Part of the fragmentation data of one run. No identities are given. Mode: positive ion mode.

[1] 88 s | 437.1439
    139.039=100
    85.029=92
    123.044=84
    71.050=69
    165.054=28
    163.039=28
    147.044=25
    205.050=16
    181.049=16
    231.065=14
    151.039=10
    249.075=8
    129.054=8
    207.065=8
    57.034=5
    189.054=4
    75.044=4
    69.034=3
    111.044=3
    124.047=3
    177.054=3

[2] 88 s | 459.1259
    64.052=100
    459.128=50
    161.021=31
    416.011=9
    141.149=6
    73.913=6
    155.085=6
    93.975=6

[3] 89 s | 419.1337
    123.044=100
    163.039=23
    139.039=23
    147.044=19
    231.065=17
    69.034=16
    205.050=14
    165.055=13
    151.039=12
    193.049=9
    249.076=8
    189.055=6
    175.039=5
    285.076=5
    177.054=5
    124.047=4
    111.044=3
    303.086=3

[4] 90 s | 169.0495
    141.055=100
    169.049=40
    109.029=35
    126.031=20
    134.920=7
    81.034=7
    83.050=5
    151.039=5
    154.026=4
    114.091=4
    142.058=4
    85.029=4
    61.011=4

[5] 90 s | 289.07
    123.044=100
    163.039=35
    139.039=17
    205.050=7
    187.039=4
    151.039=4
    145.028=4
    124.048=4
    135.044=4
    153.018=4
    215.070=3

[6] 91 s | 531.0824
    343.998=100
    251.971=34
    264.979=23
    210.969=19
    316.003=18
    325.987=16
    314.996=15
    123.044=15
    345.001=14
    278.995=13
    235.976=12
    292.002=11
    266.995=11
    252.979=10
    280.003=9
    334.013=9
    211.977=9
    265.986=9
    237.956=8
    362.005=8
    223.977=8
    228.979=7

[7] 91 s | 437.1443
    139.039=100
    123.044=84
    85.029=74
    71.050=68
    165.055=27
    163.039=26
    147.044=22
    181.049=19
    205.049=18
    231.065=16
    249.076=9
    207.065=9
    151.039=8
    57.034=8
    189.055=7
    129.055=6
    177.054=3

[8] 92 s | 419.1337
    123.044=100
    139.039=26
    163.039=25
    147.044=22
    69.034=20
    231.065=19
    165.055=15
    205.050=13
    151.039=11
    193.049=11
    249.075=11
    107.049=8
    175.039=8
    119.049=6
    85.029=6
    71.050=6
    189.055=6
    111.044=6
    285.076=5
    177.055=4
    124.048=4

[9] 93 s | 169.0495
    141.055=100
    169.049=36
    109.029=27
    126.031=17
    81.034=6
    142.058=4
    154.026=3

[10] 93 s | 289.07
    123.044=100
    163.039=38
    139.039=27
    151.039=6
    205.049=6
    187.039=5
    243.065=4
    145.029=4
    271.060=3

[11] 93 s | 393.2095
    393.209=100
    266.184=20
    64.079=7
    149.023=5
    150.026=3
    231.026=1

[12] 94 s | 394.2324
    394.231=100
    266.184=28
    64.055=2
    267.187=2
    377.203=1
    64.059=1

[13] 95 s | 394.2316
    394.231=100
    266.184=39
    267.187=10

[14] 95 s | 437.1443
    139.039=100
    123.044=77
    85.029=75
    71.050=68
    163.039=29
    165.054=23
    147.044=22
    231.064=16
    205.049=14
    181.049=13
    249.076=10
    129.055=10
    151.039=10
    57.034=9
    207.065=8
    69.034=6
    124.047=6

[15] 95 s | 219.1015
    189.091=100
    174.067=47
    219.102=41
    201.091=38
    159.080=33
    192.962=29
    131.085=26
    157.065=17
    141.070=15
    157.011=15
    159.006=13
    169.064=13
    129.070=13
    134.956=12
    186.067=12
    150.951=12
    175.075=8
    190.095=8
    158.072=7
    152.967=7
    61.011=4
    191.107=4

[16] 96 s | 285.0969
    181.050=100
    231.065=98
    151.039=67
    163.039=50
    205.049=46
    177.055=43
    139.039=40
    69.034=37
    135.044=36
    189.054=33
    203.070=33
    249.076=25
    111.045=18
    224.928=11
    161.060=11
    185.059=10
    121.065=9
    232.068=8
    152.043=8
    89.060=8
    107.850=6

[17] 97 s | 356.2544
    114.091=100
    208.133=21
    227.175=14
    85.065=13
    131.118=11
    113.060=9
    96.081=8
    190.123=6
    244.202=6
    113.108=3

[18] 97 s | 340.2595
    209.165=100
    322.249=92
    340.259=55
    114.091=53
    227.175=44
    96.081=42
    113.108=24
    226.192=15
    210.168=7
    323.252=7
    69.070=6
    228.158=5
    228.179=3

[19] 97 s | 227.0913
    181.049=100
    73.029=47
    140.047=41
    155.070=37
    209.081=16
    123.044=11
    114.092=10
    167.070=8
    167.004=7
    55.018=7
    181.084=5
    182.053=3

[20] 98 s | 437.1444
    139.039=100
    123.044=84
    85.029=77
    71.050=69
    163.039=26
    147.044=24
    165.054=21
    205.049=19
    181.049=16
    231.065=12
    249.075=11
    129.055=9
    151.039=8
    57.034=8
    207.065=7
    69.034=6
    189.055=5
    177.055=5
    193.050=4

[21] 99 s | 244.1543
    114.091=100
    85.065=77
    113.060=46
    132.102=17
    115.095=4

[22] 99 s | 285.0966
    181.049=100
    231.065=99
    151.039=65
    205.049=61
    163.039=53
    135.044=52
    177.054=41
    189.054=40
    69.034=35
    139.039=35
    203.070=32
    249.076=22
    161.060=13
    111.044=11
    185.060=9
    121.065=9
    149.060=8
    175.075=8
    55.018=7
    107.049=7
    147.044=7
    179.070=6

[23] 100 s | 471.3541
    114.091=100
    228.159=79
    227.175=52
    358.270=51
    471.354=49
    245.186=49
    209.165=41
    341.242=40
    453.343=36
    340.259=28
    322.249=28
    96.081=22
    454.331=12
    132.102=12
    113.107=10
    226.191=8
    359.273=6
    323.252=5
    229.163=5
    342.247=4
    435.333=4
    115.095=4

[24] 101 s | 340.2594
    209.165=100
    114.091=89
    96.081=84
    340.259=65
    227.175=46
    113.107=32
    322.249=30
    69.070=15
    226.191=11
    228.159=10
    97.065=7
    137.060=7
    64.906=6
    205.049=5
    210.168=5
    115.075=5
    187.075=4
    107.049=4
    64.902=4
    228.179=4

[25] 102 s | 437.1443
    139.039=100
    123.044=80
    85.029=74
    71.050=68
    163.039=28
    147.044=23
    205.049=23
    165.055=22
    231.065=21
    181.049=18
    64.004=17
    151.039=10
    249.076=9
    129.055=9
    57.034=8
    69.034=8
    207.065=8
    64.007=5
    189.054=4
    169.050=3

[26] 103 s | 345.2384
    114.091=100
    228.159=66
    327.227=26
    132.102=18
    245.185=15
    227.175=8
    96.081=7
    229.162=4
    137.060=3

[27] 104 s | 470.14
    317.084=100
    181.049=49
    470.134=48
    318.088=21
    175.037=16
    114.092=16
    227.175=13
    340.259=10
    209.165=5
    337.090=5
    453.342=5
    69.034=4
    182.053=4
    341.244=4
    229.068=4
    185.042=4
    319.089=4
    228.158=3
    322.247=3
    96.081=3
    244.201=3

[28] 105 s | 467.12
    71.050=100
    85.029=100
    195.029=56
    153.018=47
    69.034=42
    139.039=35
    275.054=28
    245.044=24
    219.030=13
    263.056=12
    303.049=12
    317.065=9
    165.017=9
    111.044=8
    299.052=8
    302.722=7
    123.958=6
    71.930=5

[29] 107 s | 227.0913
    177.054=100
    121.065=83
    181.086=41
    149.060=34
    140.047=14
    155.070=9
    93.070=9
    178.058=8
    159.055=6
    114.091=5
    167.070=4
    85.065=4
    122.068=4
    209.080=4
    123.044=4
    167.004=3
    103.054=3
    107.049=3

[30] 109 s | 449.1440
    123.044=100
    151.039=100
    243.065=72
    175.039=50
    217.049=45
    193.050=43
    189.054=24
    205.049=16
    69.034=15
    139.039=15
    261.075=14
    181.050=14
    215.070=14
    85.029=13
    303.086=13
    147.044=13
    71.050=7
    165.054=7
    111.044=6
    327.083=6
    163.039=5
    135.044=5

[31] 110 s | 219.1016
    189.091=100
    219.101=50
    174.067=46
    201.091=42
    131.085=31
    159.080=29
    157.065=18
    141.070=18
    175.075=17
    192.962=15
    186.067=15
    129.070=13
    169.065=13
    158.072=9
    190.095=8
    150.951=7
    191.106=6
    134.956=6
    187.075=5
    157.011=5
    159.006=5

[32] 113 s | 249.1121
    249.112=100
    159.080=75
    187.075=57
    131.086=37
    204.078=35
    189.091=29
    161.096=25
    129.070=24
    231.101=22
    157.065=19
    171.080=16
    216.078=11
    199.076=11
    143.085=10
    221.117=8
    145.065=7
    173.059=7
    141.070=6
    121.029=6
    144.057=6
    105.070=6
    160.084=6

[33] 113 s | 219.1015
    189.091=100
    174.067=47
    201.091=43
    219.101=41
    159.080=29
    131.086=28
    157.065=19
    141.070=17
    129.070=16
    186.067=13
    169.064=13
    175.075=13
    190.095=8
    158.073=7
    191.107=6
    170.072=5
    131.049=5
    161.096=4
    64.064=3
    163.075=3
    160.052=3
    202.094=3

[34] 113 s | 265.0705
    121.029=100
    81.034=75
    109.029=30
    265.071=13
    69.034=11
    139.039=8
    99.044=5
    53.039=4
    127.039=4
    122.032=3

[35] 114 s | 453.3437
    114.092=100
    209.165=99
    322.249=76
    453.343=56
    96.081=42
    228.159=39
    435.333=37
    226.191=32
    113.108=19
    227.175=18
    340.258=15
    339.276=12
    323.252=9
    210.168=7
    436.336=7
    208.181=6
    69.070=6
    321.264=5
    115.095=5
    210.149=4

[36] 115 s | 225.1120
    151.075=100
    165.091=52
    167.070=39
    193.086=35
    165.006=32
    168.078=28
    162.068=19
    225.111=16
    210.088=13
    192.078=11
    150.067=9
    137.012=8
    153.055=6
    152.079=6
    194.093=6
    121.065=6
    166.095=5
    207.101=3
    133.065=3
    183.102=3
    95.050=3
    165.055=3

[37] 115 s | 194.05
    133.028=100
    194.053=95
    178.026=46
    165.055=18
    137.060=18
    134.032=14
    179.029=7
    149.060=7
    166.058=5
    107.049=4
    166.995=3

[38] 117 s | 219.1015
    189.091=100
    174.067=50
    219.101=41
    201.091=39
    159.080=29
    131.086=23
    157.065=18
    141.070=17
    186.068=14
    129.070=13
    175.075=13
    169.064=11
    192.962=10
    190.094=8
    134.956=7
    64.063=7
    158.072=7
    64.059=6
    170.072=6
    191.107=6
    150.951=5
    159.006=4

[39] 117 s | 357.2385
    114.091=100
    85.065=24
    228.159=22
    208.133=21
    113.060=18
    132.102=11
    96.081=9
    245.186=8
    190.122=8
    227.175=7
    207.149=4

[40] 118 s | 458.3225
    114.091=100
    228.159=66
    440.313=19
    245.185=18
    341.242=17
    96.081=13
    227.175=9
    209.165=8
    358.269=7
    229.162=6
    132.102=4
    228.182=3

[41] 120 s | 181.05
    181.050=100
    148.052=80
    163.039=35
    171.065=17
    137.060=16
    138.067=16
    65.039=12
    153.054=10
    174.985=10
    121.101=9
    107.049=8
    84.960=8
    135.044=8
    166.062=7
    157.011=7
    145.028=6
    110.037=6
    123.044=6
    152.952=6
    151.039=6
    85.029=6
    125.060=5

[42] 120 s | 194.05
    133.028=100
    194.053=99
    178.026=43
    165.054=19
    137.060=18
    134.032=15
    149.060=11
    179.029=7
    166.058=4
    138.063=3

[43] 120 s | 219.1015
    189.091=100
    219.101=58
    174.067=47
    201.091=42
    159.080=34
    131.086=26
    175.075=18
    141.070=17
    157.065=17
    129.070=13
    186.067=13
    169.064=12
    192.962=10
    150.951=9
    134.956=7
    158.072=7
    190.094=6
    191.106=6
    170.072=5
    131.049=5
    152.967=5

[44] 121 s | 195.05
    134.032=100
    179.029=49
    133.028=32
    166.058=21
    138.063=18
    150.063=14
    118.925=12
    135.033=11
    180.031=9
    90.948=9
    145.028=7
    177.055=7
    136.936=6
    137.060=6
    178.026=6
    173.019=6
    61.011=5
    105.917=5
    149.060=4
    151.959=4
    79.022=4
    55.935=4

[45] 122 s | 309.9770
    192.042=100
    164.047=31
    177.018=21
    63.923=14
    193.046=9
    221.961=5
    250.963=4
    268.974=4
    114.092=4
    239.972=4
    299.033=4

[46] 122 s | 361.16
    343.154=100
    243.101=88
    225.091=49
    344.157=10
    215.107=10
    114.091=10
    244.105=7
    315.158=5
    173.096=4
    226.095=3

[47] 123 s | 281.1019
    263.091=100
    221.081=59
    218.094=41
    157.065=25
    167.070=20
    185.059=19
    203.070=18
    69.034=16
    159.080=16
    187.075=14
    127.039=13
    175.076=13
    213.055=12
    235.096=11
    231.065=11
    207.102=10
    264.095=9
    123.044=9
    131.085=9
    191.070=8
    63.934=8
    245.081=8

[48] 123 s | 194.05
    194.053=100
    133.028=95
    178.026=40
    165.055=19
    137.060=18
    134.032=16
    149.060=13
    179.029=7
    133.065=6
    166.058=4

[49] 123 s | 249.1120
    249.112=100
    159.080=80
    187.075=57
    131.085=38
    204.078=35
    189.091=31
    161.096=23
    231.101=23
    129.070=23
    157.065=18
    171.080=18
    216.078=13
    199.075=11
    143.085=10
    170.072=8
    145.065=8
    173.060=8
    144.057=8
    221.117=8
    169.076=7
    205.085=7
    175.075=6

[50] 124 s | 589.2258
    589.225=100
    443.167=13
    397.125=11
    574.200=7
    398.133=2
    315.258=1
    165.054=1
    104.953=1
    67.025=1
    60.036=1

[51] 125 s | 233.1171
    233.117=100
    201.091=90
    173.096=67
    145.065=44
    192.078=34
    158.072=32
    169.064=22
    141.070=20
    173.060=18
    145.101=18
    205.085=17
    143.085=13
    117.070=12
    171.080=11
    155.085=10
    202.094=10
    177.054=9
    218.093=9
    191.070=8
    144.057=8
    186.066=7
    183.080=7

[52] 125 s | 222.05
    208.036=100
    190.026=78
    163.039=57
    107.049=31
    207.029=17
    135.044=15
    162.031=12
    195.065=11
    179.034=9
    191.034=6
    194.057=3

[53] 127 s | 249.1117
    249.112=100
    159.080=87
    187.075=57
    131.085=39
    204.078=36
    189.091=33
    161.096=27
    231.101=26
    129.070=21
    157.065=17
    171.080=17
    216.078=16
    221.117=10
    199.075=10
    143.085=10
    170.072=8
    144.057=7
    169.076=7
    128.062=6
    205.085=6
    173.059=6
    145.064=6

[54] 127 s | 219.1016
    189.091=100
    174.067=52
    201.091=42
    219.101=39
    159.080=29
    131.085=27
    157.065=20
    141.070=18
    169.064=14
    186.067=14
    129.070=13
    175.075=11
    158.073=8
    190.094=8
    191.107=6
    170.072=6
    161.096=4
    64.089=4
    64.093=4
    202.094=3
    188.083=3
    144.057=3

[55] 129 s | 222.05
    208.037=100
    190.026=74
    163.039=58
    107.049=29
    207.029=17
    135.044=15
    162.031=11
    195.065=11
    179.034=10
    191.034=6
    194.057=6
    222.052=3

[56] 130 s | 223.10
    208.037=100
    190.026=86
    163.039=59
    107.049=32
    207.029=16
    135.044=16
    162.031=14
    195.065=13
    191.032=9
    163.075=9
    179.034=8
    209.040=7
    191.070=5
    164.042=5

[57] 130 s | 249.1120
    249.112=100
    159.080=76
    187.075=49
    204.078=34
    189.091=32
    131.086=32
    161.096=23
    129.070=22
    231.101=19
    171.080=18
    157.065=16
    216.079=14
    64.013=11
    199.074=8
    145.065=8
    143.086=8
    219.101=7
    173.060=7
    170.072=7
    141.070=7
    205.085=7
    221.116=7

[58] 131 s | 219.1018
    189.091=100
    174.067=49
    219.101=41
    201.091=41
    159.080=30
    131.085=29
    141.070=17
    157.064=17
    129.070=16
    186.067=13
    175.075=13
    169.064=11
    158.072=8
    190.094=8
    63.889=7
    191.106=6
    170.072=6
    63.893=6
    161.096=4
    144.057=3
    202.095=3
    188.083=3

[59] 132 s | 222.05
    208.036=100
    190.026=78
    163.039=55
    107.049=29
    207.029=19
    135.044=14
    162.031=13
    179.034=11
    195.065=11
    194.057=6
    191.034=5
    222.052=4

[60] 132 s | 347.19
    329.174=100
    243.101=96
    114.092=31
    225.091=29
    311.164=19
    255.102=14
    293.154=9
    347.186=9
    330.177=9
    64.053=8
    227.106=8
    244.105=7
    241.085=5
    265.159=5
    215.108=4
    239.106=4
    301.178=3
    64.049=3
    199.112=3
    226.094=3
    96.081=3
    283.170=3

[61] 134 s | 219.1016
    189.091=100
    174.067=48
    201.091=43
    219.101=41
    159.080=30
    131.085=30
    157.065=20
    141.070=18
    169.065=15
    129.070=13
    175.075=12
    186.068=12
    190.094=9
    63.933=8
    158.072=7
    191.106=6
    170.073=6
    161.096=4
    63.929=4
    137.059=4
    188.083=4
    202.094=3

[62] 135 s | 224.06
    208.036=100
    224.063=94
    190.026=78
    163.039=47
    209.040=24
    107.049=22
    207.029=18
    191.030=17
    162.031=14
    135.044=14
    179.034=10
    195.065=10
    164.042=10
    62.019=5

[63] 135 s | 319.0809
    167.034=100
    123.044=20
    147.044=14
    165.055=5
    168.037=4
    179.034=4

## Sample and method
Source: Euphorbiaceae
MS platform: Q-Exactive Plus
Preparation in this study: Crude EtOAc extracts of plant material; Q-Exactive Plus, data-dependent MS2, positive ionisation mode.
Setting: New Caledonia
Material: plant crude extract
Method: Q-Exactive Plus, ddMS2, positive mode
Extract: ethyl acetate
Title: New Caledonian Euphorbiaceae part1
